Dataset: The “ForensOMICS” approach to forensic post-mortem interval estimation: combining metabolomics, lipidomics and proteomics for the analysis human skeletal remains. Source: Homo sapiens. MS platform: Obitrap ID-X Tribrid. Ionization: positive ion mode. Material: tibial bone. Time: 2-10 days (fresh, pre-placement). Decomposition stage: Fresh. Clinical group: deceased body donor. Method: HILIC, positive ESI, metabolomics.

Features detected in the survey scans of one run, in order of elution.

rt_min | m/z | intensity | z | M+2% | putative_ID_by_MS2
0.44 | 126.054 | 7.5e5 | - | - | C6H8NO2+
0.83 | 126.054 | 8.1e5 | - | - | C6H8NO2+
1.03 | 126.054 | 7.4e5 | - | - | C6H8NO2+
1.10 | 126.054 | 7.6e5 | - | - | C6H8NO2+
1.44 | 494.810 | 7.5e5 | 1 | - |
1.55 | 126.054 | 7.9e5 | - | - | C6H8NO2+
1.59 | 792.668 | 5.2e5 | - | - | C48H90NO7+
1.59 | 905.760 | 4.8e5 | - | - |
1.59 | 930.773 | 4.6e5 | 1 | - |
1.61 | 708.509 | 1.8e7 | 1 | 13 |
1.61 | 721.504 | 1.0e7 | 1 | 12 |
1.61 | 906.772 | 1.5e6 | 1 | - | C55H104NO8+
1.61 | 932.788 | 9.8e5 | 1 | - |
1.61 | 904.756 | 8.7e5 | - | - |
1.61 | 684.201 | 8.1e5 | 1 | 40 |
1.61 | 934.802 | 7.4e5 | 1 | 28 |
1.61 | 766.652 | 7.1e5 | 1 | 20 |
1.61 | 878.740 | 5.6e5 | - | - |
1.61 | 880.755 | 5.2e5 | 1 | 38 |
1.61 | 922.767 | 4.5e5 | 1 | - |
1.62 | 680.478 | 1.9e7 | 1 | 12 |
1.62 | 663.452 | 1.7e7 | 1 | 11 |
1.62 | 536.164 | 2.0e6 | 1 | 34 |
1.62 | 916.793 | 1.3e6 | - | - | C57H106NO7+
1.62 | 610.182 | 1.2e6 | 1 | 38 |
1.62 | 888.761 | 1.2e6 | 1 | - | C55H98O7 [M+NH4]+
1.62 | 864.761 | 9.3e5 | - | - |
1.62 | 862.746 | 8.6e5 | 1 | - | C53H100NO7+
1.62 | 914.777 | 5.5e5 | 1 | - | C57H104NO7+
1.62 | 736.540 | 5.5e5 | 1 | - |
1.62 | 647.457 | 4.6e5 | 1 | - |
1.67 | 415.042 | 1.5e6 | 1 | 60 |
1.67 | 471.104 | 5.0e5 | - | - |
1.68 | 668.565 | 6.2e5 | 1 | - |
1.68 | 403.232 | 5.9e5 | - | - |
1.68 | 865.765 | 4.9e5 | 1 | - |
1.69 | 846.751 | 3.5e6 | 1 | - | TG 50:3, C53H96O6 [M+NH4]+
1.69 | 872.767 | 3.0e6 | 1 | - |
1.69 | 538.466 | 2.9e6 | 1 | 5 |
1.69 | 820.736 | 2.3e6 | 1 | - | TG 48:2, C51H94O6 [M+NH4]+
1.69 | 890.777 | 2.3e6 | 1 | - |
1.69 | 494.440 | 2.2e6 | 1 | - |
1.69 | 892.791 | 1.9e6 | 1 | 19 |
1.69 | 698.576 | 1.8e6 | 1 | - |
1.69 | 654.550 | 1.7e6 | 1 | - |
1.69 | 918.807 | 1.5e6 | 1 | 28 |
1.69 | 610.523 | 1.4e6 | 1 | - |
1.69 | 742.602 | 1.4e6 | 1 | - |
1.69 | 450.414 | 1.3e6 | 1 | - |
1.69 | 898.782 | 1.2e6 | 1 | - |
1.69 | 756.618 | 9.8e5 | 1 | - |
1.69 | 917.796 | 9.6e5 | - | - |
1.69 | 786.628 | 9.2e5 | 1 | - |
1.69 | 566.497 | 8.8e5 | 1 | - |
1.69 | 712.591 | 8.7e5 | 1 | - |
1.69 | 433.388 | 8.6e5 | 1 | - |
1.69 | 818.720 | 7.8e5 | 1 | - |
1.69 | 800.643 | 7.4e5 | 1 | - |
1.69 | 858.648 | 7.2e5 | 1 | - |
1.69 | 499.396 | 6.9e5 | 1 | - |
1.69 | 794.720 | 6.6e5 | 1 | 19 |
1.69 | 814.622 | 6.3e5 | 1 | - |
1.69 | 844.736 | 6.1e5 | 1 | - |
1.69 | 792.705 | 5.9e5 | 1 | - |
1.69 | 403.377 | 5.8e5 | 1 | - |
1.69 | 361.221 | 5.8e5 | - | - |
1.69 | 902.673 | 5.6e5 | 1 | - |
1.69 | 742.565 | 5.4e5 | 1 | - |
1.69 | 770.597 | 5.2e5 | 1 | - |
1.69 | 870.751 | 5.0e5 | 1 | - |
1.69 | 909.790 | 4.7e5 | - | - |
1.70 | 848.766 | 4.4e6 | 1 | 26 | TG 50:2, C53H98O6 [M+NH4]+
1.70 | 582.492 | 2.8e6 | 1 | 9 |
1.70 | 626.518 | 2.6e6 | 1 | - |
1.70 | 173.461 | 1.1e6 | - | - |
1.70 | 126.054 | 7.8e5 | - | - | C6H8NO2+
1.71 | 874.782 | 6.7e6 | 1 | - |
1.71 | 543.341 | 5.9e6 | 1 | 6 |
1.71 | 675.674 | 3.0e6 | 1 | 10 | C44H87N2O2+
1.71 | 508.456 | 2.9e6 | 1 | 5 |
1.71 | 900.798 | 2.8e6 | 1 | - |
1.71 | 436.399 | 2.1e6 | 1 | - |
1.71 | 464.430 | 1.6e6 | 1 | - |
1.71 | 670.544 | 1.5e6 | 1 | - |
1.71 | 688.497 | 1.5e6 | 1 | 12 |
1.71 | 375.346 | 1.4e6 | 1 | - |
1.71 | 466.409 | 1.1e6 | 1 | - |
1.71 | 822.750 | 1.1e6 | 1 | 16 |
1.71 | 419.372 | 1.0e6 | 1 | - |
1.71 | 420.404 | 9.5e5 | 1 | - |
1.71 | 392.373 | 9.4e5 | 1 | - |
1.71 | 714.513 | 9.0e5 | 1 | - |
1.71 | 510.435 | 8.6e5 | 1 | - |
1.71 | 361.330 | 8.0e5 | 1 | - |
1.71 | 714.570 | 7.5e5 | 1 | - |
1.71 | 422.383 | 7.3e5 | 1 | - |
1.71 | 554.461 | 6.0e5 | 1 | - |
1.71 | 544.420 | 5.9e5 | - | - |
1.71 | 548.406 | 5.7e5 | 2 | - |
1.71 | 990.726 | 4.7e5 | 1 | - |
1.72 | 338.341 | 1.3e7 | 1 | 3 | C22H44NO+
1.72 | 485.289 | 7.8e6 | 1 | 6 | C29H41O6+
1.72 | 502.315 | 7.0e6 | 1 | 7 |
1.72 | 596.508 | 3.8e6 | 1 | 8 |
1.72 | 552.482 | 3.4e6 | 1 | 5 |
1.72 | 524.450 | 2.6e6 | 1 | 6 |
1.72 | 480.425 | 2.4e6 | 1 | - |
1.72 | 267.171 | 1.9e6 | 1 | - |
1.72 | 651.471 | 1.3e6 | 1 | 18 |
1.72 | 557.437 | 7.5e5 | - | - |
1.72 | 358.979 | 7.1e5 | - | - |
1.72 | 513.411 | 6.2e5 | 1 | - |
1.72 | 529.406 | 6.1e5 | 1 | - |
1.72 | 669.482 | 5.8e5 | 1 | - |
1.72 | 674.482 | 5.4e5 | 1 | - |
1.72 | 354.336 | 5.4e5 | 1 | - |
1.72 | 441.354 | 5.3e5 | - | - |
1.72 | 686.481 | 5.2e5 | 1 | - |
1.72 | 601.463 | 5.1e5 | - | - |
1.72 | 405.357 | 5.0e5 | - | - |
1.72 | 587.447 | 4.7e5 | - | - |
1.72 | 946.700 | 4.6e5 | - | - |
1.72 | 337.200 | 4.5e5 | - | - |
1.72 | 660.467 | 4.4e5 | 1 | - |
1.74 | 211.109 | 5.3e5 | - | - |
1.75 | 530.346 | 2.5e6 | 1 | - |
1.75 | 333.299 | 1.2e6 | 1 | - |
1.75 | 350.326 | 1.1e6 | 1 | 45 |
1.75 | 640.534 | 5.1e6 | 1 | 9 |
1.75 | 568.476 | 3.3e6 | 1 | 6 |
1.75 | 394.352 | 1.9e6 | 1 | - |
1.75 | 377.326 | 1.3e6 | 1 | - |
1.75 | 496.420 | 8.7e5 | - | - |
1.75 | 452.394 | 8.1e5 | 1 | - |
1.75 | 380.336 | 7.9e5 | 1 | - |
1.75 | 336.325 | 6.4e5 | - | - |
1.75 | 319.283 | 6.4e5 | 1 | - |
1.75 | 408.368 | 6.2e5 | 1 | - |
1.75 | 363.310 | 6.0e5 | - | - |
1.79 | 684.560 | 6.3e6 | 1 | 9 |
1.79 | 612.502 | 4.2e6 | 1 | 8 |
1.79 | 876.796 | 4.1e6 | 1 | 22 | C55H102O6 [M+NH4]+
1.79 | 584.471 | 7.2e5 | 1 | - |
1.79 | 279.231 | 7.1e5 | 1 | - |
1.79 | 584.396 | 5.5e5 | - | - |
1.79 | 636.458 | 5.2e5 | - | - |
1.79 | 628.382 | 5.2e5 | 1 | - |
1.79 | 307.247 | 5.1e5 | - | - |
1.79 | 578.416 | 4.9e5 | - | - |
1.80 | 816.638 | 1.2e7 | 1 | 15 |
1.80 | 772.612 | 1.1e7 | 1 | 12 |
1.80 | 728.586 | 8.3e6 | 1 | 11 |
1.80 | 744.581 | 7.0e6 | 1 | 10 |
1.80 | 700.555 | 6.1e6 | 1 | 8 |
1.80 | 656.529 | 5.2e6 | 1 | 9 |
1.80 | 526.430 | 4.4e6 | 1 | 7 |
1.80 | 482.404 | 4.3e6 | 1 | 6 |
1.80 | 570.456 | 3.3e6 | 1 | 7 |
1.80 | 438.378 | 3.1e6 | 1 | 4 |
1.80 | 902.813 | 2.8e6 | 1 | - | TG 54:3, C57H104O6 [M+NH4]+
1.80 | 468.388 | 2.6e6 | 1 | - |
1.80 | 512.414 | 2.2e6 | 1 | 6 |
1.80 | 295.226 | 2.0e6 | 1 | - | C18H31O3+
1.80 | 556.440 | 1.9e6 | 1 | - |
1.80 | 424.362 | 1.7e6 | 1 | - |
1.80 | 284.188 | 1.4e6 | 1 | - |
1.80 | 173.460 | 1.3e6 | - | - |
1.80 | 249.205 | 1.1e6 | 1 | - |
1.80 | 615.484 | 8.9e5 | - | - |
1.80 | 540.445 | 7.6e5 | 1 | - |
1.80 | 760.460 | 7.5e5 | - | - |
1.80 | 716.435 | 7.4e5 | 1 | - |
1.80 | 570.419 | 7.2e5 | - | - |
1.80 | 301.215 | 7.0e5 | - | - |
1.80 | 672.409 | 6.7e5 | 1 | - |
1.80 | 628.497 | 6.3e5 | 1 | - |
1.80 | 300.289 | 6.2e5 | - | - | Palmitoylethanolamide, C18H37NO2 [M+H]+
1.80 | 311.221 | 5.8e5 | - | - |
1.80 | 666.468 | 5.7e5 | 2 | - |
1.80 | 614.446 | 5.6e5 | - | - |
1.80 | 658.472 | 5.0e5 | 2 | - |
1.80 | 851.784 | 5.0e5 | - | - |
1.80 | 335.219 | 4.6e5 | - | - |
1.80 | 567.368 | 4.4e5 | - | - |
1.81 | 277.215 | 1.2e6 | 1 | - |
1.81 | 293.210 | 6.0e5 | 1 | - |
1.81 | 680.986 | 5.2e5 | - | - |
1.83 | 904.690 | 1.5e7 | 1 | 16 |
1.83 | 860.664 | 1.4e7 | 1 | 14 |
1.83 | 948.716 | 1.2e7 | 1 | 17 |
1.83 | 992.742 | 8.7e6 | 1 | 19 |
1.83 | 832.633 | 8.6e6 | 1 | 13 |
1.83 | 876.658 | 8.3e6 | 1 | 13 |
1.83 | 788.607 | 8.0e6 | 1 | 12 |
1.83 | 920.685 | 6.7e6 | - | - |
1.83 | 395.362 | 3.2e6 | 1 | - |
1.83 | 614.482 | 2.7e6 | - | - |
1.83 | 358.240 | 1.9e6 | 1 | - |
1.83 | 658.508 | 1.8e6 | 1 | 8 |
1.83 | 330.263 | 1.3e6 | 1 | - | C18H36NO4+
1.83 | 600.466 | 1.3e6 | 1 | 9 |
1.83 | 644.492 | 1.0e6 | 1 | - |
1.83 | 922.691 | 9.8e5 | 1 | - |
1.83 | 496.875 | 7.7e5 | - | - |
1.83 | 804.486 | 7.5e5 | 1 | - |
1.83 | 474.862 | 6.8e5 | - | - |
1.83 | 848.512 | 5.1e5 | 1 | - |
1.83 | 672.524 | 5.0e5 | 1 | - |
1.83 | 453.415 | 4.8e5 | - | - |
1.84 | 483.375 | 7.7e6 | 2 | - |
1.84 | 702.534 | 1.3e6 | 1 | - |
1.84 | 688.518 | 7.2e5 | 1 | - |
1.84 | 470.363 | 7.0e5 | - | - |
1.84 | 482.859 | 5.8e5 | - | - |
1.86 | 336.310 | 5.6e5 | - | - |
1.86 | 228.195 | 7.7e5 | 1 | - |
1.86 | 506.893 | 7.6e5 | - | - |
1.87 | 682.996 | 1.1e6 | - | - |
1.88 | 670.415 | 4.7e5 | 1 | - |
1.89 | 527.401 | 3.1e7 | 2 | - |
1.89 | 505.388 | 2.0e7 | 2 | - |
1.89 | 491.373 | 1.2e7 | 2 | - |
1.89 | 703.505 | 1.2e7 | 2 | - |
1.89 | 725.518 | 1.0e7 | 2 | - |
1.89 | 964.711 | 6.6e6 | 1 | 19 |
1.89 | 645.965 | 5.6e6 | 2 | - |
1.89 | 469.359 | 4.2e6 | 2 | - |
1.89 | 921.688 | 3.4e6 | - | - |
1.89 | 344.225 | 2.7e6 | 1 | - |
1.89 | 330.209 | 2.6e6 | - | - |
1.89 | 727.023 | 1.7e6 | - | - |
1.89 | 656.399 | 9.2e5 | 1 | - |
1.89 | 746.559 | 9.0e5 | - | - |
1.89 | 460.847 | 8.3e5 | 2 | - |
1.89 | 518.888 | 6.7e5 | 2 | - |
1.89 | 790.585 | 5.4e5 | 1 | - |
1.89 | 673.425 | 5.2e5 | - | - |
1.89 | 190.125 | 4.5e5 | - | - | C9H20NOS+
1.90 | 504.872 | 4.5e5 | - | - |
1.91 | 540.900 | 5.7e5 | 2 | - |
1.93 | 593.440 | 9.6e7 | 2 | - |
1.93 | 571.427 | 7.4e7 | 2 | - |
1.93 | 549.414 | 4.1e7 | 2 | - |
1.93 | 535.398 | 3.7e7 | 2 | - |
1.93 | 557.411 | 3.6e7 | 2 | - |
1.93 | 513.385 | 2.2e7 | 2 | - |
1.93 | 747.531 | 1.0e7 | 2 | - |
1.93 | 769.544 | 9.1e6 | 2 | - |
1.93 | 689.489 | 8.4e6 | 2 | - |
1.93 | 667.476 | 8.0e6 | 2 | - |
1.93 | 711.502 | 7.7e6 | 2 | - |
1.93 | 733.516 | 7.1e6 | 2 | - |
1.93 | 791.557 | 6.8e6 | 2 | - |
1.93 | 813.570 | 5.0e6 | 2 | - |
1.93 | 755.528 | 4.4e6 | 2 | - |
1.93 | 726.521 | 4.2e6 | 1 | - |
1.93 | 835.583 | 3.6e6 | 2 | - |
1.93 | 777.541 | 3.2e6 | 2 | - |
1.93 | 548.391 | 2.8e6 | 3 | - |
1.93 | 563.066 | 2.6e6 | 3 | - |
1.93 | 857.596 | 2.3e6 | 2 | - |
1.93 | 533.716 | 1.4e6 | 3 | - |
1.93 | 799.554 | 1.4e6 | 2 | - |
1.93 | 880.110 | 1.0e6 | - | - |
1.93 | 629.468 | 9.7e5 | - | - |
1.93 | 524.372 | 9.0e5 | 3 | - |
1.93 | 316.193 | 8.3e5 | - | - |
1.93 | 584.926 | 8.3e5 | 2 | - |
1.93 | 646.968 | 8.1e5 | - | - |
1.93 | 700.424 | 7.8e5 | - | - |
1.93 | 562.913 | 7.3e5 | - | - |
1.93 | 744.450 | 6.6e5 | 1 | - |
1.93 | 543.338 | 6.4e5 | 2 | - |
1.93 | 492.877 | 6.1e5 | - | - |
1.93 | 331.212 | 5.7e5 | - | - |
1.93 | 309.205 | 5.6e5 | - | - | C18H29O4+
1.93 | 526.884 | 5.3e5 | - | - |
1.93 | 521.326 | 4.8e5 | 2 | - |
1.93 | 519.040 | 4.7e5 | - | - |
1.93 | 291.194 | 4.5e5 | - | - |
1.94 | 615.453 | 6.9e7 | 2 | - |
1.94 | 577.742 | 1.7e6 | 3 | - |
1.94 | 592.418 | 1.5e6 | 3 | - |
1.94 | 606.940 | 6.2e5 | - | - |
1.96 | 173.459 | 1.7e6 | - | - |
1.96 | 553.723 | 9.6e5 | 3 | - |
1.96 | 539.048 | 9.0e5 | 3 | - |
1.96 | 628.952 | 8.7e5 | - | - |
1.96 | 521.382 | 4.9e5 | 2 | - |
1.96 | 548.897 | 4.7e5 | - | - |
1.97 | 579.424 | 2.9e7 | 2 | - |
1.97 | 570.913 | 4.6e5 | - | - |
1.98 | 659.479 | 7.5e7 | 2 | - |
1.98 | 637.466 | 7.2e7 | 2 | - |
1.98 | 601.437 | 4.0e7 | 2 | - |
1.98 | 173.462 | 2.6e6 | - | - |
1.98 | 568.398 | 9.3e5 | - | - |
1.98 | 607.093 | 8.9e5 | 3 | - |
1.98 | 636.779 | 6.3e5 | - | - |
1.98 | 565.408 | 6.3e5 | 2 | - |
1.98 | 696.007 | 6.3e5 | - | - |
1.98 | 593.086 | 5.9e5 | - | - |
1.98 | 621.767 | 5.2e5 | 3 | - |
1.98 | 587.866 | 5.0e5 | - | - |
1.98 | 543.395 | 5.0e5 | 2 | - |
1.98 | 832.502 | 5.0e5 | 1 | - |
1.98 | 650.966 | 4.8e5 | 2 | - |
1.98 | 822.069 | 4.6e5 | 2 | - |
1.98 | 568.732 | 4.5e5 | 3 | - |
1.99 | 623.450 | 3.1e7 | 2 | - |
1.99 | 583.074 | 6.5e5 | 3 | - |
2.00 | 614.936 | 5.5e5 | - | - |
2.01 | 681.492 | 4.9e7 | 2 | - |
2.01 | 326.377 | 1.4e6 | 1 | - |
2.01 | 251.184 | 7.8e5 | - | - |
2.01 | 672.980 | 6.6e5 | 2 | - |
2.01 | 695.493 | 4.8e5 | 1 | - |
2.02 | 703.505 | 4.6e7 | 2 | - |
2.02 | 645.464 | 2.9e7 | 2 | - |
2.02 | 636.952 | 5.0e5 | - | - |
2.03 | 717.005 | 5.4e5 | 2 | - |
2.03 | 587.422 | 4.7e5 | 2 | - |
2.05 | 747.531 | 5.5e7 | 2 | - |
2.05 | 725.519 | 5.5e7 | 2 | - |
2.05 | 689.490 | 3.7e7 | 2 | - |
2.05 | 667.477 | 3.2e7 | 2 | - |
2.05 | 631.448 | 8.5e5 | 2 | - |
2.05 | 609.435 | 6.7e5 | - | - |
2.05 | 653.461 | 5.3e5 | 2 | - |
2.05 | 126.054 | 5.2e5 | - | - | C6H8NO2+
2.05 | 739.019 | 4.9e5 | - | - |
2.07 | 769.544 | 4.2e7 | 2 | - |
2.07 | 711.503 | 2.9e7 | 2 | - |
2.08 | 733.516 | 3.1e7 | 2 | - |
2.08 | 791.557 | 3.1e7 | 2 | - |
2.08 | 533.716 | 1.8e7 | 3 | - |
2.08 | 519.041 | 3.4e6 | 3 | - |
2.08 | 528.041 | 1.1e6 | - | - |
2.08 | 363.219 | 7.9e5 | - | - |
2.08 | 675.474 | 6.7e5 | 2 | - |
2.08 | 697.487 | 6.2e5 | 2 | - |
2.09 | 226.179 | 2.5e6 | 1 | - | C13H24NO2+
2.09 | 542.716 | 9.0e5 | 3 | - |
2.09 | 244.190 | 7.4e5 | - | - |
2.09 | 528.374 | 5.1e5 | 3 | - |
2.10 | 173.460 | 3.5e6 | - | - |
2.10 | 509.697 | 2.3e6 | 3 | - |
2.11 | 755.528 | 2.3e7 | 2 | - |
2.11 | 548.391 | 1.8e7 | 3 | - |
2.11 | 524.372 | 8.9e6 | 3 | - |
2.11 | 126.054 | 7.1e5 | - | - | C6H8NO2+
2.11 | 518.698 | 6.3e5 | - | - |
2.12 | 835.583 | 2.6e7 | 2 | - |
2.12 | 813.570 | 2.5e7 | 2 | - |
2.12 | 777.542 | 2.5e7 | 2 | - |
2.12 | 563.067 | 2.4e7 | 3 | - |
2.12 | 799.555 | 2.0e7 | 2 | - |
2.12 | 577.742 | 2.0e7 | 3 | - |
2.12 | 857.596 | 2.0e7 | 2 | - |
2.12 | 539.048 | 1.2e7 | 3 | - |
2.12 | 554.726 | 2.1e6 | - | - |
2.12 | 173.462 | 8.3e5 | - | - |
2.12 | 741.513 | 8.3e5 | - | - |
2.12 | 719.500 | 8.1e5 | 2 | - |
2.12 | 557.391 | 6.6e5 | 3 | - |
2.12 | 555.061 | 6.2e5 | - | - |
2.12 | 572.068 | 5.0e5 | - | - |
2.15 | 592.418 | 1.6e7 | 3 | - |
2.15 | 607.093 | 1.4e7 | 3 | - |
2.15 | 821.568 | 1.2e7 | 2 | - |
2.15 | 879.610 | 1.2e7 | 2 | - |
2.15 | 553.723 | 1.0e7 | 3 | - |
2.15 | 568.399 | 1.0e7 | 3 | - |
2.15 | 902.125 | 9.8e6 | - | - |
2.15 | 843.581 | 8.9e6 | 2 | - |
2.16 | 212.164 | 5.9e5 | - | - | C12H22NO2+
2.16 | 372.274 | 5.1e5 | 1 | - | C20H38NO5+
2.16 | 319.226 | 4.6e5 | - | - | C20H31O3+
2.17 | 295.226 | 8.4e5 | 1 | - | C18H31O3+
2.17 | 173.462 | 8.2e5 | - | - |
2.18 | 348.274 | 2.0e6 | 1 | - |
2.19 | 326.377 | 3.2e7 | 1 | 3 | C22H48N [M]+
2.19 | 621.768 | 1.0e7 | 3 | - |
2.19 | 901.623 | 9.9e6 | 1 | 6 |
2.19 | 923.636 | 8.5e6 | 2 | - |
2.19 | 583.074 | 8.3e6 | 3 | - |
2.19 | 865.594 | 8.2e6 | 2 | - |
2.19 | 636.444 | 6.4e6 | 3 | - |
2.19 | 597.749 | 6.0e6 | 3 | - |
2.19 | 887.607 | 5.7e6 | 2 | - |
2.19 | 945.649 | 4.4e6 | 2 | - |
2.19 | 903.127 | 2.0e6 | - | - |
2.19 | 353.229 | 1.8e6 | 1 | - |
2.19 | 393.225 | 6.6e5 | 1 | - |
2.19 | 911.125 | 5.3e5 | - | - |
2.19 | 274.164 | 5.3e5 | - | - |
2.19 | 309.172 | 5.3e5 | - | - |
2.20 | 209.138 | 6.1e5 | - | - |
2.21 | 332.330 | 8.6e5 | 1 | - |
2.23 | 304.299 | 2.5e6 | 1 | - |
